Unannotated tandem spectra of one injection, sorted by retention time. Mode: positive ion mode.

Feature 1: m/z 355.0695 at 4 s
      Mass      Abund
   73.0461      0.109
   91.0568      1.000
   97.0639      0.038
  114.0726      0.089
  141.9990      0.031
  199.2155      0.033
  238.1697      0.034
  264.7354      0.039
  268.9772      0.314
  285.0087      0.927
  286.9883      0.203
  303.0194      0.562
  304.9955      0.072
  355.0685      0.915

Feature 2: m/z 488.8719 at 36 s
      Mass      Abund
   80.9472      0.440
   82.9441      0.088
   96.9211      0.054
  138.9057      0.179
  140.9027      0.087
  164.9196      1.000
  180.8930      0.106
  196.8642      0.311
  198.8614      0.236
  222.8778      0.445
  224.8751      0.166
  254.8218      0.147
  256.8192      0.169
  268.8249      0.103

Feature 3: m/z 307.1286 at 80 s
      Mass      Abund
  185.1362      0.010
  245.1266      0.013
  261.0878      0.020
  261.1245      0.020
  263.1021      0.010
  263.1405      0.010
  271.1067      0.007
  279.0982      0.010
  279.1321      0.013
  289.0826      0.031
  289.1187      0.104
  289.1536      0.009
  290.1034      0.010
  307.1295      1.000

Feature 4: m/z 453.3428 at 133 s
      Mass      Abund
  209.1642      0.079
  227.1742      1.000
  371.1207      0.035
  373.1350      0.021
  375.1139      0.025
  389.0875      0.025
  389.1339      0.046
  391.1440      0.019
  393.1267      0.030
  399.1118      0.025
  407.1476      0.041
  417.1259      0.051
  421.1216      0.020
  435.1386      0.119

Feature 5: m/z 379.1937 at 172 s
      Mass      Abund
  361.1398      0.008
  379.1913      1.000

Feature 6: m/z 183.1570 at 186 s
      Mass      Abund
  123.0437      0.010
  123.0801      0.017
  137.0956      0.013
  149.0959      0.012
  155.0849      0.026
  165.1461      1.000
  183.1572      0.076

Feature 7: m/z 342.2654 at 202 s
      Mass      Abund
  209.1650      0.011
  210.1672      0.013
  211.1697      0.013
  228.1792      0.006
  229.1628      0.005
  229.1812      0.010
  282.1705      0.008
  322.2477      0.011
  324.2537      0.117
  342.2633      1.000

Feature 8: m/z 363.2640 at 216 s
      Mass      Abund
  363.1998      0.394
  363.2629      1.000

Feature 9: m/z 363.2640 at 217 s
      Mass      Abund
  318.1351      0.006
  332.1133      0.010
  346.1296      0.013
  346.1661      0.009
  363.2631      1.000

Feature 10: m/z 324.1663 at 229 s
      Mass      Abund
  165.0777      0.006
  194.1179      0.008
  264.0860      0.006
  264.1220      0.006
  278.1382      0.009
  282.1535      0.006
  291.9821      0.033
  292.1158      0.010
  306.0954      0.015
  306.1317      0.025
  306.1685      0.010
  306.2045      0.021
  306.2404      0.006
  324.1660      1.000

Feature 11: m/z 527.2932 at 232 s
      Mass      Abund
  527.1675      0.100
  527.2336      0.117
  527.2938      1.000

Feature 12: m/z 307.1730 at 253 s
      Mass      Abund
   85.0836      0.015
  105.0332      0.014
  153.1099      0.015
  185.1361      1.000
  186.1394      0.082
  275.1466      0.012
  307.1726      0.690

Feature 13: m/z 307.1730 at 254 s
      Mass      Abund
   85.0836      0.012
  105.0332      0.013
  153.1100      0.015
  185.1362      1.000
  186.1395      0.085
  275.1469      0.014
  307.1728      0.803

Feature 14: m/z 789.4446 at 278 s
      Mass      Abund
  789.4424      1.000
  789.5661      0.040
  789.6240      0.035

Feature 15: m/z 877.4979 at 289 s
      Mass      Abund
  877.4948      1.000
  877.7068      0.030

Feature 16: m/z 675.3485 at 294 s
      Mass      Abund
  176.1063      0.229
  177.1107      0.030
  206.1168      0.026
  216.1013      0.008
  234.1115      0.027
  235.1167      0.005
  293.1490      0.007
  601.3458      0.229
  602.3489      0.094
  603.3566      0.005
  675.3459      1.000

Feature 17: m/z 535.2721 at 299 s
      Mass      Abund
  137.0948      0.008
  149.0949      0.008
  189.0896      0.011
  191.1055      0.011
  205.1199      0.009
  207.1007      0.010
  217.0841      0.010
  275.0894      0.009
  289.1025      0.009
  491.1811      0.018
  503.1785      0.017
  517.1563      0.014
  517.2153      0.022
  535.2734      1.000

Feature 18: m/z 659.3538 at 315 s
      Mass      Abund
  176.1065      0.272
  177.1101      0.045
  206.1173      0.039
  234.1123      0.041
  585.3513      0.207
  586.3546      0.160
  587.3591      0.013
  659.3519      1.000

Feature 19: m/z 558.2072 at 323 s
      Mass      Abund
  188.1427      0.019
  200.1429      0.019
  212.1424      0.043
  214.1584      0.018
  215.1658      0.021
  226.1581      0.082
  228.1740      0.073
  372.2516      0.068
  394.2713      0.021
  412.2836      0.048
  413.2883      0.020
  430.2935      1.000
  431.2965      0.205
  558.2040      0.720

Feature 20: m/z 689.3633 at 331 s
      Mass      Abund
  176.1063      0.420
  177.1104      0.056
  206.1169      0.047
  207.1202      0.006
  216.1009      0.013
  234.1119      0.043
  235.1141      0.007
  293.1493      0.011
  601.3457      0.350
  602.3489      0.141
  603.3519      0.016
  689.3615      1.000

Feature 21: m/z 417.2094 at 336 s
      Mass      Abund
  344.2207      0.050
  417.2076      1.000

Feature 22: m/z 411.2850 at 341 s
      Mass      Abund
  393.2733      0.252
  411.2827      1.000

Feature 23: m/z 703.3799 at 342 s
      Mass      Abund
   57.9709      0.018
  189.1093      0.021
  190.1221      0.365
  194.8707      0.020
  220.1327      0.152
  227.1083      0.019
  248.1271      0.270
  307.1649      0.050
  324.0342      0.019
  426.3990      0.021
  615.3624      0.259
  663.4642      0.021
  686.0301      0.019
  703.3793      1.000

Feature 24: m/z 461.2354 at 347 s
      Mass      Abund
  127.0391      0.010
  145.0496      0.007
  147.0805      0.007
  341.1384      0.007
  355.1899      0.005
  397.1993      0.006
  399.1750      0.008
  401.1613      0.006
  415.1732      0.007
  417.1893      0.006
  429.1530      0.012
  443.1895      0.024
  444.1854      0.008
  461.2324      1.000

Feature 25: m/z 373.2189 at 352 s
      Mass      Abund
  224.1993      0.028
  225.2034      0.028
  253.1218      0.014
  267.1365      0.014
  295.1311      0.017
  309.1461      0.016
  313.1429      0.027
  313.1775      0.014
  327.1568      0.035
  327.1927      0.022
  341.2505      0.022
  355.1521      0.034
  355.1879      0.031
  373.2153      1.000

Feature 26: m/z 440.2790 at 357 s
      Mass      Abund
  149.8980      0.006
  192.1385      0.008
  288.1943      0.040
  422.2643      0.014
  440.2783      1.000

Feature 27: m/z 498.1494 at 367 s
      Mass      Abund
  218.1897      0.046
  229.1816      0.097
  242.1895      0.024
  270.2203      0.045
  271.2285      1.000
  272.2354      0.029
  303.2184      0.145
  328.1893      0.025
  329.1978      0.097
  337.1752      0.030
  342.2049      0.041
  371.2445      0.073
  480.2954      0.025
  498.1523      0.035

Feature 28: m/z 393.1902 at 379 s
      Mass      Abund
  283.1327      0.499
  287.1620      0.521
  315.1238      0.495
  315.1592      0.808
  329.1747      0.667
  333.1358      0.509
  333.1683      0.632
  347.1868      0.476
  349.1622      0.552
  357.1653      0.493
  361.1269      0.987
  361.1644      0.598
  375.1411      0.493
  375.1793      1.000

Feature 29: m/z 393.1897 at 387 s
      Mass      Abund
  189.1235      0.062
  287.1621      0.051
  315.1561      0.072
  329.1720      0.074
  333.1311      0.079
  333.1657      0.062
  343.1504      0.051
  347.1837      0.070
  349.1582      0.056
  361.1308      0.092
  361.1595      0.101
  375.1379      0.058
  375.1778      0.123
  393.1858      1.000

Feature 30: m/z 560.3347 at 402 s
      Mass      Abund
  156.1027      0.070
  177.1027      0.040
  468.2864      0.040
  486.2949      0.182
  524.3093      0.052
  542.3229      0.198
  560.3354      1.000

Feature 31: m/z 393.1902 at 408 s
      Mass      Abund
  201.1249      0.055
  255.1384      0.055
  287.1646      0.046
  301.1430      0.046
  311.1636      0.045
  315.1587      0.082
  329.1741      0.051
  333.1700      0.072
  343.1526      0.056
  357.1704      0.050
  361.1259      0.045
  361.1633      0.097
  375.1773      0.088
  393.1855      1.000

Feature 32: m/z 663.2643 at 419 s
      Mass      Abund
   93.0701      0.013
  121.1007      0.012
  151.0754      0.018
  153.0546      0.012
  161.0972      0.020
  214.1583      0.063
  216.8210      0.011
  229.1815      0.064
  271.1263      0.011
  291.2763      0.011
  306.9436      0.012
  477.3483      0.012
  491.3612      1.000
  619.2726      0.466

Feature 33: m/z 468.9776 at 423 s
      Mass      Abund
  169.0127      0.054
  174.0671      0.120
  175.0748      0.049
  186.0155      0.019
  300.9713      0.011
  324.0622      0.006
  326.9506      0.012
  342.0723      0.012
  468.9765      1.000

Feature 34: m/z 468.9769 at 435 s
      Mass      Abund
  169.0125      0.052
  174.0668      0.117
  175.0746      0.047
  186.0151      0.019
  300.9704      0.009
  324.0609      0.006
  326.9498      0.013
  342.0715      0.012
  468.9759      1.000

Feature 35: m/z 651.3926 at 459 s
      Mass      Abund
   59.9797      0.033
   71.9323      0.037
   80.0776      0.041
  142.9853      0.033
  156.9356      0.033
  173.0963      0.053
  259.1303      0.035
  298.2563      0.040
  336.8804      0.037
  345.3040      0.039
  405.1652      0.034
  553.1490      0.039
  612.6270      0.034
  651.3941      1.000

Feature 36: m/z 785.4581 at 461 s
      Mass      Abund
  538.8466      0.020
  654.3923      0.021
  672.4020      0.028
  689.4075      0.031
  690.4169      0.092
  707.4218      0.079
  708.4269      0.233
  725.4323      0.282
  726.4366      0.646
  727.4300      0.025
  750.4342      0.019
  767.4355      0.044
  768.4500      0.109
  785.4544      1.000

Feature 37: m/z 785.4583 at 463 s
      Mass      Abund
   57.9754      0.054
   62.0409      0.047
  119.0268      0.051
  262.0148      0.049
  299.1655      0.048
  453.3932      0.051
  511.5500      0.072
  529.3463      0.057
  556.9988      0.067
  689.4019      0.176
  707.4244      0.268
  725.4347      0.809
  767.4290      0.158
  785.4583      1.000

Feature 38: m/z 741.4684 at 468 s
      Mass      Abund
  125.8783      0.015
  144.8975      0.014
  308.2222      0.022
  528.3224      0.018
  663.4238      0.032
  681.4444      0.146
  682.4463      0.198
  683.4436      0.019
  723.4489      0.024
  724.4487      0.040
  741.4655      1.000

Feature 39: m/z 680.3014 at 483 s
      Mass      Abund
  156.1010      0.387
  282.2058      1.000
  283.2095      0.324
  310.1998      0.344
  322.2378      0.384
  438.1106      0.594
  516.3653      0.626
  517.3703      0.494
  534.3764      0.971
  535.3788      0.871
  552.3856      0.867
  553.3917      0.601
  649.4678      0.333
  680.2933      0.377

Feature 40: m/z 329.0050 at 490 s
      Mass      Abund
   98.9841      0.339
  251.1443      0.348
  255.1381      0.517
  269.1183      0.480
  269.1521      0.942
  283.1689      0.745
  297.1497      0.478
  311.1647      1.000
  311.2011      0.803

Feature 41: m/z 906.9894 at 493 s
      Mass      Abund
   84.9600      0.023
  130.0851      0.025
  144.1014      0.054
  158.0805      0.050
  184.0723      0.037
  236.1483      0.496
  290.1588      0.061
  403.0245      0.024
  466.7778      0.025
  506.3084      0.355
  508.3214      0.062
  524.3195      1.000
  526.3292      0.064
  652.2357      0.087

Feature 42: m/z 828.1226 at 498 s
      Mass      Abund
  176.2229      0.022
  184.0728      0.042
  192.1233      0.016
  346.1829      0.077
  373.2068      0.029
  386.2144      0.058
  466.2776      0.140
  536.3196      1.000
  538.3350      0.327
  572.3026      0.089
  590.2415      0.020
  664.2289      0.056
  666.2444      0.016
  710.9813      0.015

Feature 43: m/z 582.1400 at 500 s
      Mass      Abund
   74.9624      0.035
  101.0601      0.027
  135.1546      0.023
  152.0227      0.023
  184.0724      0.116
  330.1671      0.024
  343.0906      0.043
  348.0937      0.024
  402.1882      0.035
  474.2099      0.111
  510.1844      0.496
  534.7335      0.025
  546.1616      1.000
  564.2403      0.028

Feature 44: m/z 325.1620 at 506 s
      Mass      Abund
  223.1114      0.012
  237.1074      0.020
  237.1281      0.012
  237.1646      0.013
  265.1220      0.015
  265.1597      0.020
  275.2014      0.014
  279.1378      0.015
  279.1737      0.022
  283.1691      0.013
  297.1853      0.013
  307.1320      0.012
  307.1690      0.022
  325.1596      1.000

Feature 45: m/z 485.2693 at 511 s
      Mass      Abund
   71.0848      0.023
   81.0692      0.018
   85.1003      0.019
   95.0850      0.041
   97.1004      0.016
  109.1003      0.031
  123.1165      0.026
  139.0148      0.784
  201.0337      0.642
  211.2048      0.037
  213.0520      0.050
  229.2149      0.049
  285.2412      1.000
  329.2098      0.018

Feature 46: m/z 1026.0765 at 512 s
      Mass      Abund
  190.1068      0.055
  320.1695      0.046
  360.2016      0.050
  374.2119      0.049
  402.2107      0.044
  404.2256      0.055
  440.2608      0.061
  482.2719      0.048
  536.3187      0.111
  606.3610      1.000
  608.3763      0.424
  642.3391      0.064
  734.2751      0.086
  736.2827      0.043

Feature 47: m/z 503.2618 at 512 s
      Mass      Abund
   95.0849      0.029
  109.0641      0.022
  109.1005      0.024
  121.1007      0.021
  133.1000      0.023
  163.0749      0.022
  163.1108      0.021
  179.1051      0.021
  229.1563      0.021
  375.1756      0.030
  375.2139      0.039
  471.1947      0.032
  485.2455      0.029
  503.2640      1.000

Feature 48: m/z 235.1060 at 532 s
      Mass      Abund
  111.0533      0.206
  151.0387      0.549
  152.0420      0.025
  235.1057      1.000

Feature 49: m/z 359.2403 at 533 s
      Mass      Abund
  228.2305      0.435
  239.1423      0.445
  267.1363      0.477
  281.1544      0.652
  281.1879      0.451
  285.1463      0.544
  285.1833      0.528
  299.1625      0.967
  299.1989      0.555
  313.2148      0.671
  327.1567      0.891
  327.1922      0.779
  341.1718      0.737
  341.2090      1.000

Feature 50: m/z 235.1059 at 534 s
      Mass      Abund
  111.0532      0.174
  151.0386      0.453
  152.0419      0.015
  235.1056      1.000

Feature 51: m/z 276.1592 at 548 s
      Mass      Abund
  202.1221      0.006
  276.1583      1.000

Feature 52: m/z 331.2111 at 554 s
      Mass      Abund
  203.1065      0.469
  253.1581      0.416
  257.1523      0.474
  271.1322      0.508
  271.1701      0.612
  285.1848      0.380
  299.0982      0.299
  299.1276      0.932
  299.1641      0.780
  299.2016      1.000
  313.1800      0.634
  313.2195      0.455
  313.2531      0.277
  324.0008      0.426

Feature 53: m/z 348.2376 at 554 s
      Mass      Abund
  125.0631      0.575
  186.1241      0.732
  198.1704      0.633
  255.8123      0.650
  256.1413      0.570
  282.2605      0.542
  288.1677      0.895
  302.3382      0.586
  306.1864      0.632
  316.1950      1.000
  316.2288      0.850
  324.9031      0.592
  330.2110      0.653
  330.2463      0.663

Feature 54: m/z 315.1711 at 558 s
      Mass      Abund
  114.9610      0.025
  115.9673      0.013
  116.9736      0.012
  153.1020      0.033
  154.1082      0.355
  155.1120      0.016
  169.0793      0.007
  170.0853      0.679
  171.0888      0.031
  181.0864      0.019
  186.1646      0.032
  216.1565      0.008
  283.1144      0.015
  315.1705      1.000

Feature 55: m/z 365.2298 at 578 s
      Mass      Abund
   83.0849      0.014
   95.0846      0.020
  109.0642      0.015
  109.1004      0.018
  121.1002      0.019
  133.1002      0.016
  145.0997      0.016
  149.0953      0.017
  155.0088      0.025
  161.0946      0.018
  185.0950      0.014
  305.2086      0.019
  347.1963      0.018
  365.2292      1.000

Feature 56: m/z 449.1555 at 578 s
      Mass      Abund
   95.0851      0.046
  109.1009      0.043
  121.1010      0.043
  151.1112      0.028
  243.0462      0.029
  383.0966      0.054
  385.1169      0.029
  403.1216      0.243
  408.1267      0.133
  421.1328      0.734
  426.1385      1.000
  431.2527      0.032
  444.1491      0.732
  449.1511      0.077

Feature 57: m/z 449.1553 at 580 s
      Mass      Abund
   95.0849      0.044
  107.0851      0.039
  109.1004      0.048
  123.1161      0.054
  133.1004      0.043
  135.1156      0.042
  217.1211      0.045
  365.0844      0.050
  383.0968      0.077
  403.1218      0.284
  408.1261      0.084
  421.1329      0.926
  426.1382      1.000
  444.1495      0.713

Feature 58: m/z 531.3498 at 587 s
      Mass      Abund
  531.3480      1.000

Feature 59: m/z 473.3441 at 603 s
      Mass      Abund
  455.2743      0.005
  473.3388      1.000

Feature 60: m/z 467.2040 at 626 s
      Mass      Abund
   62.9814      0.013
  198.9642      0.383
  199.9672      0.013
  224.9433      0.023
  242.9539      0.319
  243.9566      0.015
  311.0891      0.509
  312.0922      0.063
  337.0681      0.016
  355.0787      1.000
  356.0821      0.119
  467.2035      0.979

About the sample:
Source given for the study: environmental samples
Instrument: LTQ Orbitrap Elite
Run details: method: LC-MS/MS positive mode, LTQ Orbitrap Elite; setting: pier ocean water; material: seawater or river water; extract: PPL solid-phase extraction; latitude and longitude as deposited: 32.87 N, 117.26 W
Dataset: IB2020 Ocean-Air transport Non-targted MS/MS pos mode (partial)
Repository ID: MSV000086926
